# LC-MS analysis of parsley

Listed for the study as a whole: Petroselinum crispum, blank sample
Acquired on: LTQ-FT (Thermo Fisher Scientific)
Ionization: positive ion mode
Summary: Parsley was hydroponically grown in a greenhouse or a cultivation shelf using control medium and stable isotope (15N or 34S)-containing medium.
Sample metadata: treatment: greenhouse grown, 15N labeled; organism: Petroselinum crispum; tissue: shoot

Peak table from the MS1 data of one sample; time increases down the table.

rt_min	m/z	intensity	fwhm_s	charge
56.48	662.2461	2.9e4	18	-
56.48	453.1232	2.8e4	24	-
56.48	453.1171	2.4e4	10	-
56.52	655.1441	5.6e4	12	1
56.52	650.0401	5.2e4	18	-
56.52	1233.2935	4.1e4	18	1
56.52	396.1007	4.0e4	8	-
56.52	690.6641	3.9e4	16	-
56.52	741.2263	2.9e4	12	1
56.52	1337.3830	2.5e4	10	1
56.55	850.0502	2.3e4	15	-
56.55	723.2154	2.2e4	18	-
56.55	721.1738	2.2e4	14	1
56.58	581.6061	5.6e4	9	-
56.58	1106.3555	5.6e4	16	1
56.58	526.2185	5.1e4	20	-
56.58	613.9160	3.9e4	8	-
56.58	307.1026	2.6e4	9	-
56.58	617.1532	2.6e4	11	-
56.58	1299.3662	2.3e4	10	1
56.58	442.0264	2.1e4	20	-
56.61	736.7126	3.7e4	20	-
56.61	634.1785	2.5e4	24	-
56.61	665.1726	2.1e4	13	-
56.64	865.2421	7.0e4	11	1
56.64	479.1550	4.7e4	11	-
56.64	690.6724	3.6e4	18	-
56.64	1192.2833	2.8e4	11	1
56.64	829.2204	2.7e4	11	-
56.64	599.1773	2.4e4	24	-
56.64	491.1748	2.4e4	27	-
56.67	1048.3116	7.2e4	19	1
56.67	1241.3225	4.1e4	13	1
56.67	409.2970	2.4e4	13	-
56.67	683.1835	2.4e4	13	-
56.70	480.4662	4.7e4	33	-
56.70	183.0864	3.1e4	53	-
56.73	703.1886	2.8e4	19	-
56.76	490.1714	9.1e4	25	-
56.76	581.6129	7.6e4	27	-
56.76	526.2227	7.4e4	33	-
56.76	650.0296	6.9e4	15	-
56.76	613.9207	5.8e4	9	-
56.76	690.6561	4.9e4	21	-
56.76	736.6997	4.8e4	21	-
56.76	552.5330	4.2e4	33	-
56.76	395.0857	3.9e4	29	-
56.76	442.0308	3.3e4	27	-
56.76	519.1140	3.3e4	29	-
56.76	409.2867	3.1e4	25	-
56.76	562.1529	2.7e4	31	-
56.76	381.0614	2.7e4	33	-
56.76	789.3233	2.6e4	25	-
56.76	502.3026	2.3e4	35	-
56.76	334.8734	2.1e4	39	-
56.80	643.1516	7.4e4	27	1
56.80	607.1305	7.4e4	29	1
56.80	413.1011	5.7e4	31	1
56.80	604.2037	5.6e4	25	-
56.80	1381.2464	4.0e4	15	-
56.80	480.4602	4.0e4	29	-
56.80	1105.0209	3.7e4	14	-
56.80	559.1173	3.5e4	35	-
56.80	1349.3371	3.4e4	25	-
56.80	396.0944	3.1e4	21	-
56.80	1155.2410	2.8e4	33	-
56.80	807.1682	2.2e4	29	1
56.83	526.2093	5.8e4	8	-
56.83	771.1784	4.5e4	31	-
56.83	690.6465	4.2e4	11	-
56.83	480.4519	4.0e4	8	-
56.83	552.5227	3.9e4	11	-
56.83	935.2261	3.6e4	23	1
56.83	576.1417	3.5e4	31	1
56.83	409.2779	2.8e4	14	-
56.83	920.8600	2.7e4	14	-
56.83	1121.2971	2.6e4	25	-
56.86	625.1412	6.4e4	27	1
56.86	415.1115	2.9e4	14	-
56.86	650.0317	2.7e4	10	-
56.86	1136.2490	2.4e4	29	-
56.86	576.1867	2.3e4	35	-
56.86	954.1951	2.3e4	25	1
56.90	1347.3299	9.3e4	23	1
56.90	581.6238	6.9e4	14	-
56.90	618.1827	6.9e4	18	-
56.90	1117.1716	4.1e4	27	1
56.90	789.1320	3.9e4	27	1
56.90	480.4721	2.9e4	18	-
56.90	705.1827	2.7e4	25	-
56.90	971.2472	2.7e4	29	-
56.90	359.0762	2.6e4	23	-
56.93	437.1277	5.7e4	18	-
56.93	526.2292	5.1e4	20	-
56.93	736.7183	4.3e4	12	-
56.93	395.0808	4.2e4	25	-
56.93	650.0658	3.7e4	19	-
56.93	613.9512	3.7e4	26	-
56.93	442.0360	2.8e4	18	-
56.93	442.0458	2.6e4	18	-
56.93	920.8990	2.3e4	33	-
56.97	395.0904	1.1e5	31	-
56.97	650.0553	5.5e4	20	-
56.97	953.1917	4.7e4	25	-
56.97	480.4788	4.7e4	18	-
56.97	413.0924	3.3e4	29	-
56.97	526.2541	3.1e4	7	-
56.97	442.0419	2.6e4	27	-
56.97	378.0903	2.5e4	23	-
57.00	526.2373	7.0e4	33	-
57.00	613.9337	5.1e4	16	-
57.00	1381.3110	4.7e4	14	-
57.00	552.5466	4.1e4	18	-
57.00	581.1274	3.9e4	39	1
57.00	1105.0658	3.6e4	18	-
57.00	850.0632	3.1e4	33	-
57.00	409.2970	2.9e4	18	-
57.00	1004.6090	2.6e4	16	-
57.00	590.1877	2.4e4	25	-
57.00	920.8879	2.4e4	15	-
57.00	502.3143	2.3e4	19	-
57.00	381.0708	2.2e4	29	-
57.00	1227.8428	2.1e4	19	-
57.02	597.1018	6.9e4	40	1
57.02	581.6314	6.3e4	17	-
57.02	613.9426	4.9e4	35	-
57.02	690.6870	4.3e4	15	-
57.02	736.7298	4.2e4	15	-
57.02	480.4839	4.0e4	17	-
57.02	552.5534	3.4e4	15	-
57.02	409.3019	2.2e4	19	-
57.02	1156.2462	2.1e4	31	1
57.06	1134.2475	7.6e4	33	1
57.06	526.2431	5.5e4	19	-
57.06	1145.2472	2.7e4	22	-
57.06	381.0751	2.1e4	18	-
57.09	581.6447	3.7e4	33	-
57.09	486.3278	2.4e4	16	-
57.12	1139.2675	2.4e4	26	-
57.12	865.1747	2.3e4	14	2
57.16	578.1192	3.1e4	26	2
57.16	586.1053	2.7e4	16	2
57.19	635.2655	2.8e4	14	1
57.19	453.1394	2.7e4	48	-
57.22	721.1985	5.9e4	16	1
57.26	634.2133	3.7e4	73	-
57.40	309.0969	4.5e4	19	1
57.47	530.3536	3.3e4	17	1
57.47	183.0863	2.6e4	86	1
57.50	1191.2837	6.3e4	19	1
57.61	803.2178	5.7e4	20	1
57.76	574.3798	3.9e4	18	1
57.76	733.1975	3.2e4	15	1
57.83	857.2495	4.9e4	18	1
57.91	651.1552	7.1e4	683	-
57.98	835.2656	5.0e4	17	1
58.02	618.4056	4.7e4	17	1
58.09	605.2537	6.6e4	17	1
58.12	652.1587	2.4e4	463	-
58.23	819.2704	3.5e4	17	1
58.27	662.4319	3.4e4	17	1
58.30	650.4318	2.6e4	17	1
58.37	470.2316	5.3e4	13	2
58.41	493.2382	1.1e5	13	1
58.41	962.3077	2.9e4	15	1
58.44	309.0968	9.8e4	21	1
58.44	473.1441	3.2e4	21	1
58.44	694.4586	2.5e4	21	1
58.51	420.2228	4.1e4	19	1
58.51	801.2237	2.1e4	17	1
58.55	667.2907	4.3e4	15	1
58.58	735.1887	3.7e4	19	1
58.61	738.4847	2.5e4	19	1
58.69	859.2659	3.9e4	15	1
58.69	831.2340	2.3e4	15	1
58.76	400.2723	2.5e4	17	2
58.76	782.5107	2.3e4	20	1
58.87	771.2125	2.2e4	24	1
58.90	422.2853	3.2e4	20	2
59.05	444.2984	3.2e4	17	2
59.09	453.1390	4.0e4	22	1
59.09	183.0858	2.6e4	168	1
59.12	617.1863	4.7e4	22	1
59.12	466.3115	2.9e4	18	2
59.12	471.1495	2.8e4	22	1
59.16	801.2230	9.3e4	13	1
59.16	781.1972	3.8e4	18	1
59.16	952.3606	2.2e4	16	1
59.27	488.3248	2.9e4	18	2
59.38	859.2654	2.2e4	20	1
59.45	765.2234	2.2e4	20	1
59.64	436.1238	2.8e4	27	1
59.67	983.3180	6.8e4	16	1
59.67	1134.3083	3.5e4	92	1
59.67	1117.2831	3.0e4	90	-
59.71	395.0971	7.9e4	29	1
59.75	413.1077	2.9e4	27	1
60.24	807.1975	2.2e4	45	1
60.28	183.0862	2.5e4	169	-
60.32	703.1869	3.1e4	70	1
60.36	1048.3081	2.7e4	90	1
60.50	649.2796	8.0e4	16	1
60.69	953.2348	2.8e4	38	1
60.99	867.2331	2.4e4	32	1
61.03	653.1497	3.7e4	16	1
61.33	953.2348	2.6e4	27	-
61.78	828.4214	2.6e4	16	1
61.90	183.0863	2.4e4	32	1
62.56	244.1907	2.9e4	12	1
63.30	1037.5015	4.8e4	27	1
63.50	317.2815	2.5e4	12	1
63.54	183.0861	2.6e4	248	-
64.19	1007.4901	3.9e4	31	1
64.23	705.1814	3.2e4	22	1
65.14	887.4349	2.2e4	16	1
65.36	537.2644	4.6e4	29	1
65.43	666.3691	9.3e4	16	1
65.43	649.3426	4.4e4	16	1
65.51	1005.4745	2.8e4	27	1
66.00	929.4451	2.4e4	16	1
66.03	183.0863	2.7e4	101	-
66.33	319.2971	8.2e4	13	1
66.41	1019.4908	4.1e4	27	1
66.59	183.0860	2.7e4	96	-
67.06	931.4738	2.1e4	16	1
67.13	769.3999	2.1e4	44	-
67.25	822.4480	2.8e4	49	-
67.67	183.0859	2.6e4	170	1
68.05	622.3646	3.0e4	16	1
68.05	578.3385	2.8e4	18	1
68.05	666.3909	2.2e4	18	1
68.09	490.2859	6.4e4	20	1
68.13	534.3121	2.8e4	18	1
68.16	446.2597	6.1e4	20	1
68.32	402.2336	2.8e4	21	1
68.85	183.0863	2.7e4	113	-
69.31	957.4904	3.5e4	16	1
69.86	632.3638	3.1e4	56	1
69.97	183.0863	2.5e4	34	-
70.17	1103.7819	2.3e4	23	2
70.35	183.0860	2.2e4	22	-
70.39	228.1958	7.7e4	33	1
70.50	957.4900	3.0e4	17	1
70.64	651.3217	2.3e4	17	1
70.75	228.1955	2.1e4	21	-
71.06	183.0859	2.5e4	46	1
71.21	587.2427	4.3e4	19	1
71.35	183.0860	2.3e4	66	1
71.59	218.0528	2.1e4	8	-
71.73	581.6312	2.2e4	8	-
71.83	217.0467	2.7e4	20	-
71.86	526.2331	2.2e4	12	-
71.90	581.6243	2.3e4	14	-
71.90	650.0480	2.2e4	12	-
71.96	659.3632	5.9e4	18	1
71.96	497.3105	4.0e4	18	1
72.00	353.2683	4.3e4	12	1
72.00	526.2126	2.5e4	10	-
72.00	515.3212	2.2e4	16	1
72.78	489.2273	2.4e4	16	1
72.81	425.1360	6.6e4	31	1
72.81	285.1332	2.3e4	16	1
72.84	266.2325	3.7e4	14	-
72.84	432.2381	2.5e4	27	-
72.84	209.0809	2.5e4	23	1
72.88	795.3356	2.7e4	23	1
72.91	418.2225	2.2e4	31	-
72.94	183.0862	2.6e4	55	1
72.97	249.2061	4.6e4	32	-
73.08	266.2325	5.2e4	28	1
73.08	615.4041	3.7e4	24	1
73.18	325.2371	9.7e4	20	1
73.18	491.3001	2.6e4	18	1
73.18	639.2588	2.4e4	20	1
73.21	990.5990	3.2e4	14	1
73.21	525.2460	3.1e4	21	-
73.24	487.2899	7.4e4	20	1
73.28	613.9274	2.4e4	16	-
73.31	552.5353	2.3e4	18	-
73.34	509.2718	4.2e4	19	1
73.34	694.4004	3.2e4	15	1
73.44	581.6272	5.8e4	13	-
73.44	650.0435	5.4e4	13	-
73.44	526.2352	5.2e4	11	-
73.44	613.9316	4.4e4	19	-
73.44	480.4762	3.9e4	11	-
73.44	690.6700	3.8e4	15	-
73.44	266.2325	2.9e4	13	-
73.44	409.2950	2.6e4	9	-
73.44	776.2163	2.6e4	13	1
73.44	442.0389	2.6e4	17	-
73.47	581.5977	6.0e4	9	-
73.47	526.2095	5.3e4	11	-
73.47	650.0172	5.3e4	15	-
73.47	253.0796	4.7e4	15	1
73.47	613.9069	3.8e4	19	-
73.47	480.4503	3.6e4	8	-
73.47	690.6433	3.6e4	13	-
73.50	526.2268	5.7e4	25	-
73.50	480.4691	4.2e4	23	-
73.50	526.2192	4.1e4	21	-
73.50	736.7107	3.7e4	19	-
73.50	650.0287	3.6e4	21	-
73.50	613.9196	3.5e4	21	-
73.50	552.5400	3.3e4	11	-
73.50	736.6990	2.9e4	25	-
73.50	552.5283	2.8e4	23	-
73.50	502.3091	2.2e4	17	-
73.50	442.0252	2.1e4	23	-
73.53	581.6188	6.1e4	7	-
73.53	850.0426	2.7e4	15	-
73.53	442.0315	2.7e4	17	-
73.53	409.2896	2.2e4	25	-
73.56	581.6086	4.7e4	23	-
73.56	650.0342	4.0e4	21	-
73.56	690.6575	3.2e4	17	-
73.56	480.4620	3.0e4	25	-
73.56	812.4846	2.5e4	17	1
73.59	650.0554	4.5e4	14	-
73.59	613.9396	4.0e4	6	-
73.59	480.4804	3.5e4	15	-
73.59	552.5481	3.0e4	12	-
73.59	183.0862	2.5e4	54	-
73.62	477.2740	3.8e4	18	1
73.65	513.2530	2.6e4	20	1
73.72	581.6416	2.6e4	6	-
73.72	526.2494	2.5e4	10	-
73.83	768.4587	5.8e4	17	1
73.86	183.0862	2.4e4	13	-
73.95	365.1909	2.1e4	19	-
74.01	183.0863	2.5e4	21	1
74.08	277.1797	2.6e4	21	1
74.29	521.3417	2.9e4	17	1
74.42	183.0860	2.5e4	38	-
74.53	387.1800	2.5e4	25	1
74.64	601.3435	2.1e4	19	1
74.81	477.2739	1.1e5	17	1
74.99	557.3170	2.5e4	19	1
75.27	519.3211	5.9e4	20	1
75.27	183.0863	2.6e4	83	1
75.33	513.2907	3.1e4	20	1
75.47	581.6058	3.6e4	18	-
75.47	526.2134	2.6e4	10	-
75.47	1381.2552	2.2e4	10	-
75.47	736.6926	2.2e4	10	-
75.53	287.0829	5.5e4	18	-
75.57	581.6167	4.9e4	12	-
75.57	552.5345	2.9e4	26	-
75.57	505.3045	2.8e4	14	-
75.60	600.1349	1.1e5	21	1
75.60	735.6923	7.6e4	21	2
75.60	287.0831	7.1e4	6	-
75.60	581.6274	6.4e4	16	-
75.60	526.2341	6.3e4	16	-
75.60	650.0556	5.6e4	14	-
75.60	613.9390	4.8e4	14	-
75.60	690.6777	4.2e4	24	-
75.60	480.4773	4.2e4	14	-
75.60	552.5478	3.8e4	21	-
75.60	736.7214	3.7e4	25	-
75.60	1381.3122	3.6e4	15	-
75.60	622.6338	3.0e4	19	2
75.60	850.0584	2.9e4	14	-
75.60	442.0406	2.7e4	24	-
75.60	502.3169	2.2e4	17	-
75.64	592.1489	7.5e4	23	2
75.64	650.0730	3.5e4	20	-
75.64	613.9561	2.9e4	21	-
75.64	355.0774	2.2e4	29	-
75.67	477.6061	8.0e4	23	2
75.67	526.2393	5.6e4	17	-
75.67	526.2471	5.1e4	19	-
75.67	581.6425	5.0e4	9	-
75.67	480.4810	4.0e4	17	-
75.67	328.1178	4.0e4	21	-
75.67	480.4873	3.7e4	15	-
75.67	690.6887	3.4e4	12	-
75.67	525.2311	3.4e4	17	-
75.67	1381.3333	3.2e4	13	-
75.67	552.5602	2.5e4	15	-
75.67	287.0966	2.5e4	19	-
75.67	288.0871	2.4e4	12	-
75.70	735.1906	9.3e4	21	1
75.70	590.2018	8.7e4	21	1
75.70	600.6367	7.7e4	25	1
75.70	613.9472	4.4e4	17	-
75.70	736.7319	3.6e4	17	-
75.70	469.2646	3.5e4	20	-
75.70	1105.0786	2.8e4	11	-
75.70	442.0448	2.8e4	11	-
75.70	221.1656	2.6e4	16	-
75.70	409.3006	2.2e4	21	-
75.70	593.1518	2.2e4	19	-
75.73	509.2572	4.1e4	15	-
75.73	650.0148	3.8e4	15	-
75.73	505.2992	2.5e4	9	-
75.76	660.3952	9.3e4	50	1
75.76	517.1855	4.4e4	16	1
75.76	608.3508	2.2e4	40	-
75.79	203.0334	2.4e4	16	-
